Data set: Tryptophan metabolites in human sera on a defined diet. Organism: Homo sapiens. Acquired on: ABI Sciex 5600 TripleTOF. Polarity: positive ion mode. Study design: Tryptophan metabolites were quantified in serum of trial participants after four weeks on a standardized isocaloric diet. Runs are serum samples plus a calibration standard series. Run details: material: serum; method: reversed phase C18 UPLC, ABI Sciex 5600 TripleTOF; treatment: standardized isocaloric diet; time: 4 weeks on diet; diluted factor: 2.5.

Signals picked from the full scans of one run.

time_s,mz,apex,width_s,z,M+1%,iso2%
943,199.227,2.5e2,14,-,-,-
943,443.385,2.4e2,46,-,-,-
943,336.218,2.3e2,18,-,-,-
943,151.163,2.2e2,37,-,-,-
943,125.107,2.1e2,28,-,-,-
943,457.348,1.8e2,16,-,-,-
943,291.302,1.8e2,11,-,-,-
943,155.195,1.7e2,16,-,-,-
943,223.267,1.7e2,9,-,-,-
943,367.258,1.6e2,21,-,-,-
943,115.085,1.6e2,14,-,-,-
943,432.409,1.3e2,14,-,-,-
943,169.213,1.2e2,14,-,-,-
943,85.108,1.2e2,11,-,-,-
943,364.303,1.1e2,16,-,-,-
943,372.365,1.1e2,21,-,-,-
943,446.424,1.0e2,14,-,-,-
943,309.312,8.9e1,14,-,-,-
945,335.165,7.2e2,60,-,-,-
945,381.305,4.2e2,21,-,-,-
945,195.195,4.1e2,16,-,-,-
945,163.165,3.5e2,21,-,-,-
945,149.147,3.4e2,16,-,-,-
945,153.142,3.4e2,16,-,-,-
945,481.414,3.0e2,14,-,-,-
945,139.125,2.8e2,18,-,-,-
945,135.130,2.6e2,30,-,-,-
945,350.242,2.3e2,25,-,-,-
945,469.391,2.0e2,32,-,-,-
945,137.145,2.0e2,16,-,-,-
945,423.395,1.9e2,23,-,-,-
945,121.112,1.6e2,60,-,-,-
945,352.239,1.6e2,21,-,-,-
945,345.325,1.6e2,23,-,-,-
945,435.359,1.6e2,21,-,-,-
945,111.090,1.2e2,16,-,-,-
945,417.290,1.1e2,48,-,-,-
945,205.217,1.1e2,53,-,-,-
945,97.109,1.0e2,32,-,-,-
945,229.227,1.0e2,18,-,-,-
948,297.313,7.0e2,30,1,34,-
948,170.172,4.4e2,7,-,-,-
948,210.209,3.8e2,7,-,-,-
948,403.406,2.0e2,67,-,-,-
948,385.389,1.5e2,28,-,-,-
948,389.388,1.4e2,60,-,-,-
948,251.153,9.8e1,14,-,-,-
950,393.134,6.7e2,11,-,-,-
950,433.421,5.8e2,18,-,-,-
950,451.432,4.5e2,11,-,-,-
950,493.173,4.3e2,9,-,-,-
950,319.300,2.3e2,28,-,-,-
950,462.395,2.2e2,18,-,-,-
950,280.195,1.9e2,57,-,-,-
950,367.344,1.9e2,60,-,-,-
950,255.261,1.7e2,37,-,-,-
950,425.271,1.5e2,30,-,-,-
950,427.304,1.3e2,23,-,-,-
950,425.414,1.2e2,25,-,-,-
950,404.409,9.3e1,18,-,-,-
952,297.275,5.8e2,11,1,24,-
952,52.021,4.1e2,14,-,-,-
952,337.276,3.6e2,18,-,-,-
952,431.328,2.7e2,14,-,-,-
952,329.282,1.6e2,18,-,-,-
952,345.320,1.2e2,28,-,-,-
952,199.115,1.2e2,44,-,-,-
955,465.414,6.2e2,23,-,-,-
955,425.301,3.1e2,18,-,-,-
955,397.278,3.0e2,23,-,-,-
955,307.296,2.6e2,16,-,-,-
955,467.431,2.1e2,34,-,-,-
955,336.169,1.4e2,69,-,-,-
955,389.348,1.1e2,23,-,-,-
957,179.161,1.7e2,41,-,-,-
957,384.328,1.5e2,18,-,-,-
957,104.116,1.4e2,21,-,-,-
957,253.244,1.4e2,21,-,-,-
957,203.200,9.9e1,32,-,-,-
957,217.219,9.9e1,21,-,-,-
957,194.138,7.7e1,16,-,-,-
959,184.189,5.9e2,16,-,-,-
959,423.308,5.8e2,18,-,-,-
959,198.206,5.6e2,18,-,-,-
959,170.171,5.0e2,11,-,-,-
959,224.226,4.4e2,16,-,-,-
959,156.154,4.4e2,18,-,-,-
959,210.208,4.1e2,16,-,-,-
959,142.136,3.9e2,25,-,-,-
959,179.198,3.9e2,16,-,-,-
959,382.271,3.0e2,18,-,-,-
959,128.118,2.5e2,16,-,-,-
959,238.243,2.4e2,23,-,-,-
959,295.186,2.3e2,32,-,-,-
959,109.110,2.1e2,44,-,-,-
959,212.223,2.0e2,18,-,-,-
959,349.323,1.9e2,18,-,-,-
959,384.268,1.3e2,23,-,-,-
959,323.264,1.3e2,21,-,-,-
961,435.325,3.9e2,11,-,-,-
961,401.316,3.3e2,28,-,-,-
961,182.174,2.5e2,25,-,-,-
961,391.293,2.2e2,23,-,-,-
961,364.260,2.1e2,23,-,-,-
961,175.165,2.1e2,37,-,-,-
961,189.183,1.8e2,18,-,-,-
961,371.210,1.6e2,76,-,-,-
961,387.301,1.6e2,14,-,-,-
961,449.380,1.1e2,21,-,-,-
961,376.329,9.8e1,21,-,-,-
966,159.625,4.8e2,14,-,-,-
966,165.180,4.6e2,16,-,-,-
966,342.822,3.0e2,74,-,-,-
966,327.242,1.9e2,16,-,-,-
966,161.149,1.7e2,32,-,-,-
966,81.076,1.3e2,60,-,-,-
966,215.149,9.8e1,46,-,-,-
966,350.297,8.8e1,34,-,-,-
966,133.113,8.0e1,21,-,-,-
968,429.425,3.7e2,80,-,-,-
968,363.330,3.6e2,18,-,-,-
968,370.361,2.7e2,14,-,-,-
968,467.362,2.6e2,11,-,-,-
968,477.452,2.1e2,80,-,-,-
968,421.382,2.0e2,34,-,-,-
968,295.261,1.9e2,14,-,-,-
968,394.350,1.8e2,34,-,-,-
968,433.384,1.7e2,16,-,-,-
968,420.370,1.7e2,32,-,-,-
968,393.258,1.7e2,25,-,-,-
968,330.289,1.6e2,25,-,-,-
968,439.401,1.3e2,21,-,-,-
968,357.846,1.2e2,51,-,-,-
968,301.112,1.1e2,34,-,-,-
968,185.134,9.5e1,18,-,-,-
971,449.418,8.3e2,11,1,32,-
971,489.416,6.1e2,23,-,-,-
971,429.313,5.0e2,9,-,-,-
971,469.383,2.0e2,32,-,-,-
971,399.311,1.9e2,23,2,55,-
971,126.973,1.9e2,99,-,-,-
971,407.330,1.6e2,21,-,-,-
971,171.118,1.3e2,90,-,-,-
971,229.168,1.3e2,55,-,-,-
971,84.003,1.3e2,78,-,-,-
971,270.310,1.2e2,41,-,-,-
971,450.350,1.0e2,14,-,-,-
971,53.847,8.2e1,32,-,-,-
971,97.073,6.2e1,14,-,-,-
973,379.331,7.5e2,12,-,-,-
973,354.296,6.5e2,7,-,-,-
973,473.414,3.8e2,16,-,-,-
973,471.401,2.3e2,34,-,-,-
973,427.297,2.1e2,71,-,-,-
973,283.205,1.4e2,18,-,-,-
975,374.347,8.3e2,9,-,-,-
975,352.363,7.0e2,9,-,-,-
975,266.204,3.1e2,16,-,-,-
975,397.803,2.4e2,51,-,-,-
975,249.211,1.7e2,46,-,-,-
975,476.371,1.6e2,23,-,-,-
975,136.075,1.4e2,62,-,-,-
975,143.973,1.2e2,41,-,-,-
975,193.143,1.0e2,18,-,-,-
975,309.168,7.1e1,28,-,-,-
978,397.300,1.2e2,14,-,-,-
980,136.125,3.0e2,113,-,-,-
980,167.087,2.3e2,74,-,-,-
980,342.241,1.4e2,23,-,-,-
980,352.334,1.3e2,23,-,-,-
980,164.161,1.3e2,51,-,-,-
980,235.231,1.1e2,21,-,-,-
980,115.104,1.0e2,51,-,-,-
980,396.797,9.9e1,37,-,-,-
980,138.990,7.4e1,18,-,-,-
980,97.962,6.4e1,18,-,-,-
982,367.380,4.8e2,44,1,40,-
982,485.444,2.8e2,14,-,-,-
982,467.429,2.7e2,11,-,-,-
982,236.193,2.5e2,94,-,-,-
982,477.379,2.2e2,23,-,-,-
982,337.210,1.7e2,21,-,-,-
982,279.126,1.6e2,175,-,-,-
982,449.380,1.5e2,23,-,-,-
982,305.280,1.4e2,30,-,-,-
982,432.407,1.2e2,23,-,-,-
982,234.118,9.2e1,46,-,-,-
982,406.424,9.2e1,16,-,-,-
984,488.543,7.6e2,11,1,27,-
984,487.400,7.2e2,14,-,-,-
984,387.301,6.0e2,18,2,35,-
984,299.294,4.3e2,7,-,-,-
984,239.264,4.0e2,11,-,-,-
984,333.316,3.9e2,16,-,-,-
984,431.334,3.7e2,18,-,-,-
984,247.271,2.9e2,14,-,-,-
984,429.376,2.8e2,14,-,-,-
984,335.257,2.5e2,32,-,-,-
984,466.417,1.9e2,9,-,-,-
984,90.514,1.5e2,23,-,-,-
984,451.385,1.4e2,18,-,-,-
984,115.974,1.1e2,28,-,-,-
984,415.406,1.0e2,18,-,-,-
984,178.178,8.3e1,25,-,-,-
984,140.083,7.8e1,18,-,-,-
984,70.996,7.3e1,18,-,-,-
987,415.326,7.5e2,18,-,-,-
987,375.335,7.0e2,11,-,-,-
987,475.442,5.6e2,9,-,-,-
987,261.176,4.2e2,9,-,-,-
987,433.378,3.2e2,16,-,-,-
987,250.282,3.0e2,18,-,-,-
987,416.336,2.3e2,14,-,-,-
987,447.439,2.1e2,16,-,-,-
987,437.408,1.8e2,30,-,-,-
987,335.304,1.8e2,28,-,-,-
987,227.226,1.8e2,9,-,-,-
987,429.294,1.7e2,18,-,-,-
987,445.177,1.4e2,11,-,-,-
987,323.185,1.0e2,46,-,-,-
987,187.079,9.0e1,39,-,-,-
989,268.294,8.0e2,14,1,25,-
989,181.140,6.5e2,9,-,-,-
989,334.312,6.4e2,9,-,-,-
989,364.301,5.9e2,30,2,50,-
989,135.130,5.6e2,9,-,-,-
989,55.045,4.8e2,32,-,-,-
989,403.402,4.4e2,30,1,33,-
989,409.318,3.7e2,23,-,-,-
989,165.144,3.4e2,11,-,-,-
989,340.322,2.8e2,9,-,-,-
989,373.289,2.6e2,18,2,37,-
989,374.289,2.0e2,18,-,-,-
989,411.318,1.7e2,21,-,-,-
989,372.365,1.0e2,14,-,-,-
989,213.134,9.1e1,28,-,-,-
989,103.964,8.0e1,41,-,-,-
989,153.106,7.9e1,23,-,-,-
989,339.222,7.7e1,16,-,-,-
994,403.354,4.1e2,12,-,-,-
994,393.807,2.2e2,37,-,-,-
994,118.097,1.6e2,41,-,-,-
996,250.206,7.3e2,44,-,-,-
996,226.206,4.1e2,14,-,-,-
996,311.293,3.7e2,21,-,-,-
996,483.430,2.6e2,14,-,-,-
996,283.205,2.2e2,14,-,-,-
996,327.239,2.1e2,18,-,-,-
996,320.296,1.8e2,14,-,-,-
996,371.272,1.7e2,30,-,-,-
996,385.391,1.7e2,34,-,-,-
996,193.179,1.6e2,14,-,-,-
996,385.225,1.6e2,16,-,-,-
996,331.245,1.4e2,18,-,-,-
996,296.292,8.5e1,14,-,-,-
998,482.465,6.8e2,16,-,-,-
998,243.238,5.1e2,9,-,-,-
998,323.234,5.0e2,9,-,-,-
998,485.441,4.1e2,14,-,-,-
998,400.361,3.8e2,9,-,-,-
998,438.432,3.6e2,18,-,-,-
998,335.193,3.4e2,11,-,-,-
998,123.128,2.7e2,14,-,-,-
998,301.249,2.3e2,14,-,-,-
998,492.435,2.3e2,25,-,-,-
998,137.146,2.1e2,16,-,-,-
998,282.283,1.9e2,32,-,-,-
998,211.192,1.8e2,23,-,-,-
998,179.162,1.8e2,16,-,-,-
998,197.175,1.6e2,48,-,-,-
998,419.302,1.0e2,14,-,-,-
1001,499.389,8.6e2,9,-,-,-
1001,469.447,8.6e2,16,1,37,-
1001,375.335,7.6e2,9,1,27,-
1001,467.429,6.3e2,14,-,-,-
1001,405.422,4.7e2,21,1,34,-
1001,321.318,4.2e2,28,-,-,-
1001,431.405,4.1e2,32,-,-,-
1001,433.349,3.1e2,11,-,-,-
1001,395.363,2.8e2,11,-,-,-
1001,481.373,2.7e2,18,-,-,-
1001,468.439,2.1e2,14,-,-,-
1001,322.318,2.0e2,16,-,-,-
1001,474.380,1.8e2,11,-,-,-
1001,308.285,1.6e2,25,-,-,-
1001,435.447,1.6e2,11,-,-,-
1001,389.354,1.2e2,25,-,-,-
1001,369.285,1.2e2,9,-,-,-
1001,405.384,1.1e2,67,-,-,-
1003,449.417,9.0e2,11,-,-,-
1003,427.298,8.7e2,9,-,-,-
1003,227.225,3.9e2,7,-,-,-
1003,490.421,2.7e2,32,-,-,-
1003,367.280,2.1e2,23,-,-,-
1003,188.669,1.8e2,21,-,-,-
1003,239.176,1.4e2,30,-,-,-
1003,294.268,1.0e2,16,-,-,-
1005,360.367,8.8e2,21,1,32,-
1005,264.299,5.5e2,18,-,-,-
1005,429.314,4.9e2,16,-,-,-
1005,366.281,4.1e2,18,2,57,-
1005,262.283,3.7e2,21,-,-,-
1005,445.384,3.4e2,11,-,-,-
1005,384.378,3.4e2,14,-,-,-
1005,303.340,3.3e2,18,-,-,-
1005,377.371,3.1e2,11,-,-,-
1005,236.192,3.0e2,48,-,-,-
1005,357.843,2.9e2,14,2,55,-
1005,394.307,2.6e2,62,-,-,-
1005,301.274,1.9e2,16,-,-,-
1005,402.325,1.8e2,16,-,-,-
1005,386.797,1.8e2,23,-,-,-
1005,472.510,1.7e2,9,-,-,-
1005,311.183,1.5e2,74,-,-,-
1005,476.441,1.4e2,25,-,-,-
1007,425.414,7.3e2,9,-,-,-
1007,407.400,5.5e2,9,-,-,-
1007,361.342,4.9e2,30,2,43,-
1007,393.312,2.2e2,28,-,-,-
1010,393.309,2.8e2,39,-,-,-
1010,188.074,1.7e2,37,-,-,-
1010,301.178,1.6e2,32,-,-,-
1010,273.199,1.5e2,78,-,-,-
1010,185.134,1.4e2,46,-,-,-
1010,157.100,1.3e2,87,-,-,-
1010,278.245,8.7e1,25,-,-,-
1012,340.257,2.7e2,14,-,-,-
1012,259.221,2.0e2,23,-,-,-
1014,334.313,8.7e2,14,-,-,-
1014,222.171,8.4e2,11,-,-,-
1014,165.144,3.8e2,12,-,-,-
1014,267.152,3.3e2,18,-,-,-
1014,153.143,2.0e2,14,-,-,-
1014,353.846,1.7e2,18,-,-,-
1014,241.279,1.4e2,57,-,-,-
1017,384.321,8.1e2,16,2,31,-
1017,207.196,3.5e2,14,-,-,-
1017,355.831,3.4e2,37,-,-,-
1017,251.228,2.5e2,21,-,-,-
1017,135.129,1.6e2,14,-,-,-
1017,211.227,1.5e2,16,-,-,-
1017,225.209,1.4e2,14,-,-,-
1017,189.184,1.4e2,18,-,-,-
1019,489.417,8.4e2,18,-,-,-
1019,394.348,5.3e2,44,-,-,-
1019,357.189,4.7e2,64,-,-,-
1019,403.406,2.7e2,25,-,-,-
1019,383.341,2.6e2,53,-,-,-
1019,367.343,2.4e2,44,-,-,-
1019,359.339,2.4e2,37,-,-,-
1019,447.437,2.3e2,18,-,-,-
1019,344.304,2.1e2,34,-,-,-
1019,372.361,2.0e2,21,-,-,-
1019,442.358,1.7e2,23,-,-,-
1019,471.406,1.7e2,25,-,-,-
1019,351.221,1.0e2,28,-,-,-
1021,283.296,8.0e2,16,1,19,-
1021,473.416,4.9e2,11,-,-,-
1021,315.212,1.6e2,30,-,-,-
1021,378.319,1.3e2,14,-,-,-
1021,433.383,1.0e2,21,-,-,-
1021,381.294,1.0e2,39,-,-,-
1021,397.384,9.8e1,18,-,-,-
1021,390.355,8.5e1,28,-,-,-
1024,429.294,8.8e2,21,1,28,13
1024,491.431,5.8e2,16,-,-,-
1024,412.011,2.9e2,32,-,-,-
1024,445.419,2.3e2,18,-,-,-
1024,317.143,2.2e2,23,-,-,-
1024,311.294,2.1e2,11,-,-,-
1024,341.135,1.8e2,30,-,-,-
1024,410.311,1.6e2,14,-,-,-
1024,431.438,1.3e2,16,-,-,-
1024,355.154,1.3e2,9,-,-,-
1024,407.367,1.2e2,16,-,-,-
1024,417.419,1.0e2,32,-,-,-
1024,249.210,8.5e1,21,-,-,-
1024,185.172,7.1e1,14,-,-,-
1024,342.201,6.3e1,18,-,-,-
1026,429.373,7.6e2,9,1,32,-
1026,277.248,2.7e2,11,-,-,-
1026,430.429,1.4e2,37,-,-,-
1026,374.350,1.3e2,16,-,-,-
1026,400.816,1.2e2,25,-,-,-
1026,204.108,8.7e1,18,-,-,-
1026,331.251,8.5e1,16,-,-,-
1026,422.814,7.8e1,23,-,-,-
1026,241.206,6.1e1,23,-,-,-
1028,332.154,2.7e2,23,-,-,-
1028,253.244,1.1e2,21,-,-,-
1030,309.315,5.2e2,16,1,28,-
1030,291.302,3.9e2,14,-,-,-
1030,309.241,2.3e2,23,-,-,-
1030,419.798,1.6e2,16,-,-,-
1030,369.350,1.5e2,23,-,-,-
1030,69.999,1.3e2,23,-,-,-
1030,339.202,1.2e2,16,-,-,-
1030,100.965,1.2e2,23,-,-,-
1030,90.514,1.1e2,23,-,-,-
1030,125.104,1.1e2,25,-,-,-
